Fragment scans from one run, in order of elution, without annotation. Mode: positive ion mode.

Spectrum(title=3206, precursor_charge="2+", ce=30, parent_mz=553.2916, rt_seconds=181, mz_values=[127.0865,129.1023,155.0813,157.0969,168.0771,268.1288,329.1944,334.1808,334.6817,382.7059,383.2076,383.7090,466.7450,497.2836,555.3101,667.3526,668.3545,669.3604,764.4040,765.4075,766.4059,821.4271,822.4288,823.4365,932.4623,933.4625,950.4724,951.4764], intensity_values=[31,100,18,35,12,9,10,25,19,65,54,19,16,16,16,100,58,9,60,63,16,53,72,17,11,17,21,12])

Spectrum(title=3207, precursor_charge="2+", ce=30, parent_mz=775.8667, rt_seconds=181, mz_values=[155.0818,171.0765,186.1238,187.1078,226.1187,244.1291,268.1293,288.1559,396.1881,412.2229,436.2167,469.2380,493.2402,582.2903,679.3391,680.3448,686.3076,736.3677,796.3550,814.3691,872.3752,1138.5070,1139.5106,1306.5919,1307.5951,1363.6332,1364.6270,1365.6204], intensity_values=[31,9,12,100,9,38,7,7,7,18,8,9,8,22,35,14,10,15,7,7,8,11,7,7,11,7,13,7])

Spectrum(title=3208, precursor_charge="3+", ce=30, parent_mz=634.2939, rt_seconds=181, mz_values=[155.0818,171.0764,207.1133,237.1234,242.1497,260.1237,260.1602,268.1295,357.1768,412.2206,430.2299,431.2330,560.2678,624.3005,679.8249,680.3238,693.8231,694.3241,694.8265,764.4042,766.3527,772.8604,821.4261,949.4813,950.4770,951.4415,1289.5834,1290.6008], intensity_values=[10,22,9,12,12,43,23,20,32,13,100,13,9,9,11,8,55,45,16,13,9,8,15,8,9,8,13,8])

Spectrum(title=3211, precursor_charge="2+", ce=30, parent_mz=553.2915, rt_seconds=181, mz_values=[127.0866,129.1023,155.0819,157.0972,168.0773,186.0871,203.1029,249.1455,285.1564,329.1941,334.1788,382.7064,383.2080,466.2448,497.2844,555.3060,667.3527,668.3517,747.3845,764.4046,765.4081,821.4269,822.4272,932.4645,933.4709,949.4784,950.4828,951.4813], intensity_values=[17,83,13,36,7,12,8,7,8,10,22,86,30,12,18,7,100,27,8,73,28,80,36,13,8,6,15,7])

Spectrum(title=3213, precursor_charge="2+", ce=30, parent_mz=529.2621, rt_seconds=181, mz_values=[127.0866,155.0815,159.0764,187.0738,187.1076,244.0950,244.1290,286.1397,343.1983], intensity_values=[11,26,5,18,100,4,55,5,9])

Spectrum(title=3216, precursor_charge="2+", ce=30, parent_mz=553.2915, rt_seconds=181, mz_values=[127.0866,129.1023,155.0813,157.0972,168.0763,186.0865,187.0712,203.1024,266.1146,268.1283,329.1945,334.1799,382.7060,383.2078,466.2407,466.7397,497.2837,667.3527,668.3557,747.3844,764.4047,765.4069,821.4266,822.4290,932.4576,933.4615,950.4733,951.4647], intensity_values=[22,91,15,33,7,7,6,12,6,7,10,26,75,26,13,8,18,100,27,8,75,28,80,32,14,7,19,7])

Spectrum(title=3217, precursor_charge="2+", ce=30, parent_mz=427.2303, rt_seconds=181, mz_values=[101.0709,129.0657,143.0815,171.0764,221.6238,256.1662,284.1601,329.1937,363.2010,363.7019,425.2146,442.2407,443.2433,555.3244,612.3465,613.3498,725.3943,726.3960], intensity_values=[23,10,12,70,7,7,16,5,19,8,14,100,18,11,32,9,25,8])

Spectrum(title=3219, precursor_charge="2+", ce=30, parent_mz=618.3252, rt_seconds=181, mz_values=[171.0763,226.1550,244.1655,301.1871,396.2251,414.2348,618.3247], intensity_values=[6,7,25,7,4,100,62])

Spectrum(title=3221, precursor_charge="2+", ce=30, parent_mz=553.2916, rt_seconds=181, mz_values=[127.0866,129.1023,136.0754,142.0495,155.0815,157.0970,187.0710,203.1027,204.1054,268.1296,329.1935,334.1795,334.6816,382.7061,383.2070,466.2440,466.7399,497.2830,667.3524,668.3549,747.3737,764.4050,765.4075,821.4258,822.4285,932.4561,933.4539,950.4749], intensity_values=[27,84,8,7,17,29,8,13,8,7,10,25,8,78,28,8,6,17,100,30,8,67,22,75,29,13,8,20])

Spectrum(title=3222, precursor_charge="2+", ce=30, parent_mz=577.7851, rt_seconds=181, mz_values=[127.0867,155.0814,159.1127,187.1081,375.6980,376.2000,404.2095,407.6973,408.1992,436.2075,452.7355,453.2364,484.7346,485.2358,513.2788,570.2994,571.3027,653.3356,717.3348,750.3915,807.4102,808.4095,814.3871,871.4099,872.4080,904.4637,905.4656,968.4605], intensity_values=[9,17,36,6,15,6,7,48,16,17,18,7,100,40,12,31,6,8,10,10,19,6,9,19,7,22,8,12])

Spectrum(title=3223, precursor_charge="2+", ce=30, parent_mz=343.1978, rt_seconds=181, mz_values=[74.0601,86.0964,127.0866,129.1021,143.1179,155.0814,169.1335,173.0915,183.1495,187.1075,189.1234,197.1283,240.1708,246.1453,254.1495,258.1307,268.1649,286.1762,343.1973,418.2061], intensity_values=[5,35,53,7,8,100,75,4,4,4,4,36,13,9,4,4,11,6,14,5])

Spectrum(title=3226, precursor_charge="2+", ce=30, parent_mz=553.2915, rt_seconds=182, mz_values=[127.0866,129.1022,136.0753,142.0501,155.0815,157.0970,187.0716,203.1023,204.1056,268.1290,329.1931,334.1802,382.7058,383.2076,466.2418,466.7412,497.2835,667.3518,668.3541,747.3836,764.4051,765.4094,821.4254,822.4291,932.4604,933.4628,950.4692,951.4727], intensity_values=[30,79,8,8,16,30,7,19,6,7,13,19,76,25,8,7,16,100,28,6,61,19,63,26,13,6,16,7])

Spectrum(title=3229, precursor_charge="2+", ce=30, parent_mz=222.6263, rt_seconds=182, mz_values=[60.0445,70.0651,71.0685,72.0808,84.0444,84.0810,86.0964,115.0866,120.0807,126.5890,129.1021,130.0498,135.5941,144.0807,173.1285,176.1067,201.1234,227.1028], intensity_values=[4,100,5,16,59,4,13,19,15,5,10,66,18,11,30,6,9,12])

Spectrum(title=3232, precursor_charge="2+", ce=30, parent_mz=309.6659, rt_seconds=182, mz_values=[70.0652,84.0809,86.0600,86.0964,120.0807,121.0842,127.0870,129.1023,143.0815,147.1129,155.0816,171.0763,177.1022,178.1056,207.1126,207.6213,208.1226,226.1546,227.1587,244.1656,245.1690,301.1873,302.1904,414.2346,415.2377,416.2408], intensity_values=[14,12,15,7,100,36,5,10,4,8,6,13,89,40,10,10,16,8,6,30,24,18,16,21,36,6])

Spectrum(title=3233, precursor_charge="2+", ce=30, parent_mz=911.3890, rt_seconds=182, mz_values=[165.1023,171.0764,266.1137,300.1190,301.1213,333.1559,369.1767,379.1613,397.1718,398.1734,408.1880,436.1824,437.1844,565.2255,629.2797,630.3015,696.2854,717.3345,894.4424,895.4458,958.4409,959.4435,1193.5548,1194.5573,1195.5496,1257.5541,1258.5562,1259.5521], intensity_values=[22,24,22,87,10,39,13,39,61,11,42,56,13,18,10,12,10,13,89,32,83,37,100,53,12,68,42,15])

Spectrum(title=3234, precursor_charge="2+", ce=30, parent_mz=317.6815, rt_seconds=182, mz_values=[70.0652,84.0445,86.0601,86.0964,102.0550,120.0808,129.1023,130.0500,132.1020,136.0758,141.0658,143.0815,143.1179,147.0764,159.0765,171.0764,173.1284,177.1023,187.0713,189.1234,201.1234,205.0813,227.1028,244.1293,256.1651,260.1600,292.1657,391.2349], intensity_values=[60,13,100,33,10,33,30,12,24,53,18,27,13,14,35,55,32,29,19,13,26,23,14,36,7,9,11,15])

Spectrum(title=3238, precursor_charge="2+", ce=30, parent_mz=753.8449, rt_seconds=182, mz_values=[155.0817,171.0769,188.1033,226.1184,227.1034,242.1132,244.1292,245.1326,301.1508,357.1387,398.2040,399.2083,428.2118,440.2126,451.1947,469.2054,481.2408,564.2409,582.2558,598.2836,608.2935,651.3121,669.3228,682.3154,692.2969,710.3100,810.3804,838.3712], intensity_values=[15,11,6,5,5,10,91,7,27,12,100,13,6,4,5,5,5,5,6,13,4,11,17,6,8,12,5,6])

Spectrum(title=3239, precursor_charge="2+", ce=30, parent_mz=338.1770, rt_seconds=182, mz_values=[72.0809,84.0445,84.0808,86.0601,86.0964,120.0808,121.0844,129.1023,155.0814,171.0765,177.1023,178.1059,204.1342,205.0973,207.6214,226.1550,227.6179,236.1316,236.6326,244.1654,283.1764,301.1871,338.1820,358.2091,414.2345,471.2563,472.2621], intensity_values=[7,4,9,20,20,100,8,23,6,13,64,5,5,5,4,19,4,20,5,11,6,23,7,12,17,19,4])

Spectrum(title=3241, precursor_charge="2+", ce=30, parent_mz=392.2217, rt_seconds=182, mz_values=[86.0600,86.0964,101.0709,102.0746,115.0867,127.0865,129.0659,129.1022,143.0815,155.0815,171.0766,177.1025,189.0869,200.1036,226.1553,244.1656,301.1878,309.1812,396.2249,414.2347,415.2371,527.3206,584.3387,585.3453,655.3775,656.3814], intensity_values=[14,23,95,5,7,6,66,5,6,11,5,9,64,4,7,33,12,4,5,100,22,7,34,11,33,11])

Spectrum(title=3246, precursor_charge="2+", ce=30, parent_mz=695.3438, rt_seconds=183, mz_values=[155.0815,187.1077,197.1033,214.1305,268.1293,357.1771,454.2293,455.2330,468.7285,513.2422,517.2593,584.3192,612.3113,624.2975,669.3308,695.3398,721.3514,766.3829,778.3749,908.4566,909.4579,936.4529,937.4559,1033.5082,1175.5792,1176.5703,1203.5768,1204.5771], intensity_values=[19,100,35,24,19,39,99,15,15,32,15,14,27,17,40,15,32,17,17,40,17,100,39,20,22,18,40,25])

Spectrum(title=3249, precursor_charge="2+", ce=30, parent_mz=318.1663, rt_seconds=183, mz_values=[70.0652,72.0808,84.0445,84.0810,86.0600,86.0964,102.0549,120.0808,124.0391,129.1022,130.0500,132.1019,136.0756,141.0659,143.0816,143.1178,147.0767,159.0764,171.0766,173.1285,177.1025,187.0714,189.1232,201.1232,205.0813,243.1336,244.1295,247.1270], intensity_values=[20,6,7,5,24,31,13,11,7,11,7,31,16,50,6,14,5,100,13,42,5,54,10,15,5,12,11,5])

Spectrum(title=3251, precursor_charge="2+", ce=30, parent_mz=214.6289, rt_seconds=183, mz_values=[70.0652,84.0444,86.0964,115.0866,127.5968,130.0500,157.1336,169.1338,185.1286,227.1025], intensity_values=[100,37,15,12,12,43,14,4,5,7])

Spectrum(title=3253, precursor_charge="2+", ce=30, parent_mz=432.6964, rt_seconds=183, mz_values=[102.0549,110.0714,120.0808,127.0867,129.1024,130.0499,143.0816,148.0604,155.0815,159.0764,171.0765,187.0716,187.1437,205.0819,260.1370,300.1200,316.6612,317.1621,318.1294,343.1706,345.1719,400.1921,519.2677,520.2700,547.2617,548.2671,689.3386,717.3310], intensity_values=[29,10,12,11,16,22,18,44,10,10,45,14,8,11,13,8,72,21,41,11,23,17,100,23,51,14,20,22])

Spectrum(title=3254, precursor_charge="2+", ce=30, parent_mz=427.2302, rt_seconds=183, mz_values=[129.1022,147.0765,148.0797,157.1337,171.0765,227.1014,244.1292,245.1324,260.1246], intensity_values=[6,22,8,7,7,5,100,95,8])

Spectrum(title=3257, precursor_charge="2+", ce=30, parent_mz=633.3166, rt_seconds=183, mz_values=[133.0609,155.0818,171.0767,198.0869,216.0980,242.1136,244.0930,244.1288,270.1090,283.1040,301.1140,327.1291,344.1569,447.7433,497.2855,554.3059,653.3736,724.4052,781.4339,894.4793,895.4827,896.4231,1022.5411,1023.5387], intensity_values=[17,5,9,9,5,8,21,6,4,5,30,6,7,8,5,18,8,5,8,100,30,7,18,9])

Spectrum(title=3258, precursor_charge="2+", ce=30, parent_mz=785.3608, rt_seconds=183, mz_values=[171.0764,260.1242,261.1262,300.1179,527.2357,543.2742,569.7775,584.2803,728.3334,883.3898,999.4490,1027.4479,1028.4518,1053.4609,1055.5002,1126.5515,1138.5508,1139.5616,1166.5450,1167.5382,1197.5166,1282.6014,1283.6023,1310.6018,1311.6019], intensity_values=[26,100,6,8,5,4,5,4,4,6,5,12,4,4,5,7,10,4,14,5,9,43,20,26,13])

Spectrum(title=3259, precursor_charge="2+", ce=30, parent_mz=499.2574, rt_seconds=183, mz_values=[127.0865,129.1018,141.1024,143.0816,143.1179,155.0817,169.0967,171.0765,187.0710,217.1184,318.1294,329.1695,329.6705,357.6790,412.1830,414.2043,414.7025,415.1825,489.2403,499.2627,560.2787,561.2865,657.3314,658.3315,714.3544,715.3544,827.3972,828.4090], intensity_values=[27,15,13,29,62,27,12,52,12,15,21,100,28,10,15,51,13,11,44,42,56,11,51,12,52,16,37,10])

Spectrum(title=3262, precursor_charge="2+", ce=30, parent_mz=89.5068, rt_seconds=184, mz_values=[42.0338,44.0495,68.9939,77.9988,82.9965,87.0041,87.5050,89.5067,98.5118,113.9637,131.9742], intensity_values=[13,69,6,100,4,93,5,15,12,35,8])

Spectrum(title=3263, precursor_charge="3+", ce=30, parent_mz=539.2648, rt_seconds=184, mz_values=[171.0764,244.1659,286.1402,295.6564,301.1883,372.2260,380.6902,383.1927,394.6880,416.2066,442.7276,443.2301,501.2497,528.3185,590.3038,618.3018,643.3405,644.3409,694.8486,695.3536,704.3467,714.3777,732.3444,751.3763,751.8710,771.4014,772.3939,884.4445], intensity_values=[29,38,21,32,46,40,17,100,13,16,25,14,14,42,15,26,58,17,38,20,41,26,19,16,15,37,15,20])

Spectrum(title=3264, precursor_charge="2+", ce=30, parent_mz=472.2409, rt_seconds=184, mz_values=[102.0550,118.0861,127.0866,129.1022,155.0815,173.0921,180.1134,181.0972,183.1128,187.1078,208.1081,209.0919,211.1073,226.1190,227.1015,229.1183,244.1293,247.1288,337.1513,338.1344,344.1821,355.1609,454.2299,455.2257,560.2781,588.2732,730.3803,758.3779], intensity_values=[43,6,10,11,12,22,9,32,28,25,55,40,5,5,5,73,19,9,7,24,6,23,100,5,6,17,5,10])

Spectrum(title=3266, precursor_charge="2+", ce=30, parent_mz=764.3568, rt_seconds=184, mz_values=[171.0765,260.1243,261.1274,300.1192,506.2287,548.7732,1011.4523,1013.5004,1084.5402,1096.5393,1097.5410,1124.5345,1125.5399,1155.5045,1240.5939,1241.5935,1268.5879,1269.5907,1270.5947], intensity_values=[26,100,7,8,8,5,7,6,6,12,5,17,6,10,48,23,26,14,4])

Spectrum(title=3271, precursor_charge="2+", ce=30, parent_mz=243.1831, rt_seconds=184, mz_values=[62.0601,81.0699,102.0913,123.1168,128.1069,243.1828,302.1962,303.1995,424.3057], intensity_values=[19,5,100,33,4,37,64,9,12])

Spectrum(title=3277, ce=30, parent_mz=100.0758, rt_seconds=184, mz_values=[100.0394,100.0757], intensity_values=[1,100])

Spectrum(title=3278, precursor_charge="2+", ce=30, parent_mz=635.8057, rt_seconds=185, mz_values=[143.0815,147.0763,171.0765,244.1297,260.1242,261.1263,471.2311,770.3478,797.4277,898.4020,899.4028,983.4911,984.4926,1011.4860,1012.4907], intensity_values=[10,4,32,5,100,8,5,4,4,22,6,80,31,33,13])

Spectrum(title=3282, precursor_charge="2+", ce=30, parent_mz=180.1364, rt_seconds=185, mz_values=[55.0543,69.0700,72.0808,84.0809,86.0965,87.0997,101.1074,129.1023,147.1129,229.1546,243.1695,246.1811,260.1972], intensity_values=[5,12,69,82,100,4,7,42,18,15,6,26,10])

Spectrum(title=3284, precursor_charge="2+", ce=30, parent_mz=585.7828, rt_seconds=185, mz_values=[127.0867,129.1020,155.0818,159.1129,171.0765,187.1079,189.0872,226.1187,244.1298,286.1392,287.1430,301.1536,318.1092,414.1631,415.1622,415.6951,416.1968,444.2065,492.7322,493.2347,513.2766,570.3006,733.3319,830.3824,887.4051,888.4047,984.4588,985.4672], intensity_values=[25,12,34,35,18,12,9,16,35,21,19,15,9,13,35,64,21,17,100,46,10,28,20,27,61,21,32,11])

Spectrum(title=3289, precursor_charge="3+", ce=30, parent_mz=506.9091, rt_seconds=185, mz_values=[156.0767,171.0766,171.1126,213.0986,254.1142,260.1242,272.1241,305.6496,318.1114,325.1499,337.6499,338.1498,382.1710,396.1883,400.1816,462.2027,485.2722,486.2751,495.2575,513.2671,561.2442,593.7780,594.2778,610.2944,674.2931,675.2975,726.3907,844.3943], intensity_values=[50,67,22,41,34,26,34,28,15,17,73,26,50,15,42,27,68,15,28,29,13,31,19,47,100,32,23,17])

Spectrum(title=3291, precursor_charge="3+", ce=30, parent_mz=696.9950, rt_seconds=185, mz_values=[155.0817,159.0767,169.0975,170.0449,171.0766,187.0717,187.1060,205.0818,226.1181,244.1296,268.1297,339.1675,373.1715,535.2505,543.2416,552.7745,640.2951,715.8436,716.3398,724.8426,726.3516,837.4208,1025.4674,1104.5441,1124.5344,1181.5570,1182.5499,1448.6871], intensity_values=[55,67,39,45,41,93,26,100,29,23,72,24,56,21,43,19,70,23,19,18,21,24,23,20,20,36,21,19])

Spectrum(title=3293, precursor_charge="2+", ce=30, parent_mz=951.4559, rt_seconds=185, mz_values=[155.0813,187.1078,268.1295,357.1776,454.2300,455.2325,511.2498,624.2997,721.3524,722.3564,726.3542,778.3727,779.3813,951.4641,1025.4645,1026.4666,1096.5400,1124.5376,1181.5551,1182.5579,1278.6096,1389.6782,1390.6799,1420.6840,1421.6831,1448.6792,1449.6752,1715.8130], intensity_values=[9,29,14,25,100,16,9,21,48,11,22,31,11,9,32,9,14,20,38,16,16,16,10,18,11,50,28,10])

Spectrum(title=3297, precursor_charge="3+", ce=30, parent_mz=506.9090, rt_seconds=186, mz_values=[156.0768,171.0763,171.1128,213.0986,254.1132,272.1248,305.6516,306.1519,318.1123,337.6504,338.1514,343.1612,382.1689,383.1732,396.1910,400.1810,462.2030,485.2727,486.2757,495.2573,513.2679,519.2230,561.2458,593.7803,610.2934,674.2922,675.2960,844.4003], intensity_values=[48,51,26,45,31,36,36,14,18,55,21,17,55,14,14,44,25,71,15,27,28,16,17,22,45,100,40,14])

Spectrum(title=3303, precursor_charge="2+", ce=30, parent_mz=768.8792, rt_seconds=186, mz_values=[155.0821,184.1697,189.0870,268.1299,286.1398,287.1438,456.2104,467.3479,553.2618,554.2648,588.2742,610.2852,701.3549,758.3793,898.4759,899.4749,926.4675,927.4745,955.4982,956.4901,983.4907,984.4901,1080.5396,1222.6145,1223.6250,1250.6166,1251.6163,1252.6166], intensity_values=[12,17,40,24,100,13,20,10,71,23,26,18,16,26,26,11,23,10,20,10,77,44,10,24,14,49,34,10])

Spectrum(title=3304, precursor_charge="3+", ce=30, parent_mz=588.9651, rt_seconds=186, mz_values=[155.0816,171.0766,177.1023,178.1055,205.0987,292.6603,315.1718,318.1307,334.1808,382.7066,383.2060,497.2830,554.3062,612.3089,667.3521,668.3575,724.3737,724.8741,740.3698,764.3998,780.8985,781.3972,781.8950,782.3961,797.3923,798.3855,821.4279,822.4282], intensity_values=[11,12,100,10,10,16,9,15,10,23,9,13,16,9,89,29,20,17,11,15,98,97,47,13,27,21,23,9])

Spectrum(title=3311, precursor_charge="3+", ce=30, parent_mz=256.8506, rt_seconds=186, mz_values=[81.0699,84.0808,85.0648,102.0913,114.5651,123.0784,123.1168,143.0941,143.5958,145.0497,162.0759,164.6096,165.1082,193.1384,193.6402,202.1073,223.4872,223.8221,227.1387,234.1776,243.1462,245.1493,284.1860,302.1963,303.1996,314.7118,324.2180,345.2383], intensity_values=[26,8,22,75,8,8,79,58,7,7,10,12,6,100,22,66,15,7,9,21,8,19,8,70,11,12,9,33])

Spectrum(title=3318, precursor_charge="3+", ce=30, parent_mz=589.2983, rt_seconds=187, mz_values=[155.0811,171.0763,177.1024,245.1146,279.1015,318.1304,382.7062,383.2065,433.1757,497.2864,554.3074,589.2944,612.3111,667.3524,668.3553,724.3709,724.8766,764.4064,772.3934,772.8835,780.8964,781.3960,781.8930,782.3966,797.3867,798.3821,821.4262,822.4313], intensity_values=[14,10,84,12,11,20,28,10,29,14,14,11,11,77,25,21,18,13,12,10,79,100,48,16,18,18,21,10])

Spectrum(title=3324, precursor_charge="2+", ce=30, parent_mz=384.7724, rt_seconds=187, mz_values=[81.0698,84.0445,84.0807,86.0964,101.0708,102.0913,110.0713,123.1167,184.1696,193.1385,202.1073,217.1185,234.1776,236.6246,266.1256,284.1857,301.1177,302.1959,314.6508,314.7109,315.1521,334.7276,335.2290,363.1782,384.7722,485.2856,585.3742,586.3776], intensity_values=[7,6,5,12,7,100,13,27,16,16,17,5,23,5,6,14,8,5,19,7,5,46,14,9,53,19,46,14])

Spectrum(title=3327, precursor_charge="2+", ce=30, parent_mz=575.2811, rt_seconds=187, mz_values=[143.0823,143.1180,155.0816,171.0765,217.1349,226.1184,268.1296,284.1240,285.1569,301.1508,325.1500,339.1663,358.1722,368.1936,396.1874,410.2436,428.2127,438.1938,454.1934,471.2197,472.2216,481.2377,509.2351,510.2387,651.3339,661.2882,679.3068,680.3080], intensity_values=[12,46,20,59,12,46,16,39,40,65,14,28,14,15,48,15,20,16,15,96,15,28,100,16,16,12,59,14])

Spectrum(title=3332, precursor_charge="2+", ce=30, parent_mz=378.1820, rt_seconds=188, mz_values=[84.0444,86.0600,86.0964,102.0550,110.0713,127.0867,129.1024,130.0499,143.0817,143.1179,144.1220,148.0604,155.0813,170.0439,171.0765,171.1130,177.0944,187.0716,205.0820,211.1077,268.1291,318.1298,325.1515,341.1443,381.1752,415.1823,416.1848,438.1938], intensity_values=[12,35,58,17,6,10,7,17,7,100,5,25,12,5,38,13,8,10,13,6,17,30,5,5,10,42,6,17])

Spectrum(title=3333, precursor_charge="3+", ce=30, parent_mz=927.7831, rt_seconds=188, mz_values=[242.1138,327.2031,342.1772,355.1987,370.1707,455.2619,483.2567,709.3695,709.8702,795.3931,795.8943,796.3943,852.9001,853.4069,1077.5117,1086.0228,1086.5140,1087.0056,1087.4967,1121.5354,1122.0308,1150.0424,1150.5466,1151.0410,1151.5321,1206.5814,1207.0902,1207.5875], intensity_values=[42,22,9,14,27,14,13,31,20,61,51,16,11,9,11,96,100,45,17,10,10,46,61,32,11,15,16,10])

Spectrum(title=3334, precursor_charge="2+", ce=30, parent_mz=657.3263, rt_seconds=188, mz_values=[155.0810,171.0769,195.1125,201.1235,217.1185,226.1187,235.1189,242.1141,244.1296,286.1049,290.1258,314.1714,315.1738,335.6553,359.1935,363.1772,371.1952,377.6691,399.1888,440.7247,474.2180,545.3187,556.2748,573.3142,657.3319,670.3065,840.4240,880.4433], intensity_values=[7,12,6,5,41,5,10,6,9,11,5,100,9,7,17,13,7,7,7,5,17,5,5,15,12,5,8,8])

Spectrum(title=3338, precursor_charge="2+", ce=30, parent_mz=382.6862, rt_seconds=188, mz_values=[84.0444,84.0808,102.0549,129.1023,130.0864,139.0865,147.1128,167.0815,178.0498,185.0922,195.0764,196.0605,213.0872,217.1336,226.1550,244.1656,244.6469,245.1287,245.1686,259.0748,277.0853,341.6818,391.2349,488.2874], intensity_values=[8,17,12,17,6,6,18,45,12,8,30,27,9,23,15,100,4,9,9,17,5,6,11,18])

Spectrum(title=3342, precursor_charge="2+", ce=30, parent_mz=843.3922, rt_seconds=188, mz_values=[155.0816,169.0975,171.0764,244.1293,268.1293,301.1507,325.1508,339.1653,414.1983,424.2224,511.2516,512.2543,568.2715,624.2630,681.3192,695.3021,734.3181,752.3230,778.3723,779.3746,833.3809,835.3937,836.3949,851.3904,890.4008,908.4126,1019.4439,1175.5367], intensity_values=[11,14,10,51,28,11,10,13,50,9,100,16,13,14,20,8,9,15,47,13,9,27,8,13,9,14,13,19])

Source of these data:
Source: Lacticaseibacillus casei
Instrument: Thermo Orbitrap Exploris 120
Treatment: hydrogen peroxide oxidative stress
Dose: 1.5 mM
Material: bacterial cells
Medium: MRS
Method: positive ion mode, reversed phase
Time: 2 hours
Genotype: wild type
Data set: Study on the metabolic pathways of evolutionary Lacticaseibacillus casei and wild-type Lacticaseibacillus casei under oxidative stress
